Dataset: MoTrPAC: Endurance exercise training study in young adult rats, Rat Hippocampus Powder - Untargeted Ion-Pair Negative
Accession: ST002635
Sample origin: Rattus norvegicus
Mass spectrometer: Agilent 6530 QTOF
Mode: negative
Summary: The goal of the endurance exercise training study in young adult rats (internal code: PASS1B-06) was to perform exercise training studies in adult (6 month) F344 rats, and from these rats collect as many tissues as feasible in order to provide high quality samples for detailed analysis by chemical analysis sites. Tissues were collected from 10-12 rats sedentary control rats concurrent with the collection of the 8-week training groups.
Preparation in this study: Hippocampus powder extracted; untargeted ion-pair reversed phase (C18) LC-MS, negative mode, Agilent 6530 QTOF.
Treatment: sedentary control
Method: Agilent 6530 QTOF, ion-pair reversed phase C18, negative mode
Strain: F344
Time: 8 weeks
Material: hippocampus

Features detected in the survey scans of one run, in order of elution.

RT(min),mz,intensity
16.27,889.203,2.3e3
16.27,546.318,1.5e3
16.28,549.293,3.7e3
16.28,974.180,2.0e3
16.28,1122.996,1.7e3
16.28,904.556,1.3e3
16.28,494.331,1.2e3
16.28,1144.136,1.1e3
16.28,875.542,1.1e3
16.30,804.226,2.2e3
16.32,1059.157,1.6e3
16.32,435.288,1.3e3
16.32,1168.699,1.0e3
16.35,491.325,1.3e3
16.35,629.446,9.8e2
16.37,444.316,1.9e3
16.38,953.042,1.8e3
16.38,729.592,1.2e3
16.40,1038.018,1.9e3
16.40,492.320,1.7e3
16.40,495.301,1.3e3
16.40,929.111,1.2e3
16.40,997.739,1.1e3
16.42,889.525,1.6e3
16.42,1049.510,1.3e3
16.42,569.359,1.2e3
16.42,297.152,1.2e3
16.42,882.513,1.1e3
16.43,443.247,1.3e3
16.43,506.240,1.2e3
16.43,729.646,1.1e3
16.45,544.281,2.2e3
16.45,231.944,1.6e3
16.45,891.535,1.0e3
16.47,931.530,1.8e3
16.47,878.562,1.2e3
16.47,467.287,1.0e3
16.52,1115.501,2.7e3
16.52,1083.025,2.6e3
16.52,1157.988,1.6e3
16.52,1094.016,1.3e3
16.52,474.978,1.1e3
16.53,1074.013,2.9e3
16.53,1074.514,1.6e3
16.53,759.566,1.1e3
16.55,937.579,1.2e3
16.57,1073.010,4.1e3
16.57,1095.018,1.3e3
16.57,1136.501,1.1e3
16.58,390.312,1.3e3
16.60,748.486,1.4e3
16.62,826.489,1.1e3
16.63,494.331,1.2e3
16.63,820.594,1.1e3
16.65,963.490,1.4e3
16.70,794.589,2.1e3
16.70,817.578,1.1e3
16.72,907.537,2.1e3
16.72,888.574,1.3e3
16.72,871.570,1.0e3
16.72,669.446,1.0e3
16.72,707.550,9.8e2
16.73,417.323,2.5e3
16.73,566.101,1.1e3
16.75,880.523,1.4e3
16.75,141.017,1.0e3
16.77,297.154,1.2e3
16.78,822.568,4.3e3
16.78,762.541,3.4e3
16.78,589.394,1.1e3
16.80,760.583,1.2e3
16.80,891.535,1.2e3
16.80,545.282,1.2e3
16.82,961.531,1.7e3
16.82,458.330,1.7e3
16.82,847.522,1.3e3
16.82,901.585,1.3e3
16.82,704.570,1.3e3
16.82,703.595,1.1e3
16.82,651.077,1.0e3
16.83,1073.510,9.9e2
16.85,729.594,2.3e3
16.85,713.626,1.2e3
16.85,852.502,1.1e3
16.87,962.542,1.9e3
16.87,775.590,1.7e3
16.87,878.658,1.2e3
16.87,915.531,1.1e3
16.87,1094.517,1.1e3
16.87,881.526,9.9e2
16.87,995.499,9.9e2
16.87,832.575,9.8e2
16.87,933.537,9.8e2
16.90,484.278,1.5e3
16.90,1083.526,1.5e3
16.90,850.542,1.3e3
16.90,803.627,1.3e3
16.90,931.540,1.0e3
16.91,1018.011,2.7e3
16.91,1019.495,1.4e3
16.91,835.539,1.2e3
16.91,1133.445,1.2e3
16.93,613.382,1.4e3
16.93,1061.000,1.2e3
16.93,851.531,1.0e3
16.95,959.623,1.1e3
16.95,903.469,1.1e3
16.96,1018.516,3.1e3
16.96,878.552,1.9e3
16.96,1019.015,1.8e3
16.98,639.400,1.4e3
16.98,835.529,1.2e3
16.98,963.539,1.2e3
17.00,729.595,2.9e3
17.00,886.575,1.8e3
17.00,538.197,1.5e3
17.00,359.295,1.3e3
17.00,702.202,9.8e2
17.01,529.274,3.5e3
17.01,425.276,2.9e3
17.01,613.559,2.9e3
17.01,614.251,2.1e3
17.01,756.497,2.0e3
17.01,255.233,2.0e3
17.01,731.536,1.6e3
17.01,734.507,1.6e3
17.01,1043.852,1.5e3
17.01,611.277,1.2e3
17.01,873.778,1.2e3
17.01,834.646,1.1e3
17.01,931.530,1.0e3
17.03,1029.874,3.8e3
17.03,535.223,3.5e3
17.03,1011.858,3.5e3
17.03,649.525,3.0e3
17.03,428.251,2.5e3
17.03,652.503,2.2e3
17.03,895.772,2.2e3
17.03,650.530,2.1e3
17.03,617.226,2.0e3
17.03,510.254,1.8e3
17.03,889.521,1.6e3
17.03,1014.809,1.5e3
17.03,753.522,1.5e3
17.03,620.200,1.5e3
17.03,1042.844,1.1e3
17.03,725.626,1.1e3
17.03,1064.825,1.0e3
17.05,465.175,2.0e3
17.05,426.279,1.9e3
17.05,431.226,1.5e3
17.05,513.229,1.4e3
17.05,848.530,1.1e3
17.06,507.279,1.4e3
17.08,948.473,1.7e3
17.08,711.620,1.6e3
17.11,391.284,2.1e3
17.11,937.480,2.0e3
17.11,958.963,1.6e3
17.11,1076.499,1.5e3
17.11,572.312,1.3e3
17.11,910.646,1.0e3
17.13,947.968,1.8e3
17.13,339.200,1.6e3
17.13,957.475,1.3e3
17.13,977.911,1.2e3
17.13,836.538,1.1e3
17.13,917.596,1.1e3
17.13,394.257,1.1e3
17.15,1085.537,3.0e3
17.15,1158.998,2.7e3
17.15,564.345,1.7e3
17.15,1116.025,1.3e3
17.15,978.915,1.3e3
17.15,957.538,1.1e3
17.16,1138.013,2.4e3
17.16,763.546,2.0e3
17.16,854.581,1.1e3
17.16,1180.003,1.0e3
17.16,763.586,9.9e2
17.18,1095.024,4.1e3
17.18,1105.039,1.9e3
17.18,1013.507,1.3e3
17.18,396.146,1.2e3
17.18,1086.040,1.1e3
17.20,446.332,4.1e3
17.21,1159.497,3.1e3
17.21,1020.598,1.1e3
17.21,847.571,1.1e3
17.21,915.585,1.1e3
17.23,845.566,1.8e3
17.23,842.577,1.4e3
17.23,1137.512,1.3e3
17.25,409.312,2.8e3
17.25,854.564,1.0e3
17.28,652.596,3.6e3
17.28,472.347,3.4e3
17.28,816.575,1.7e3
17.28,297.153,1.7e3
17.30,879.599,1.1e3
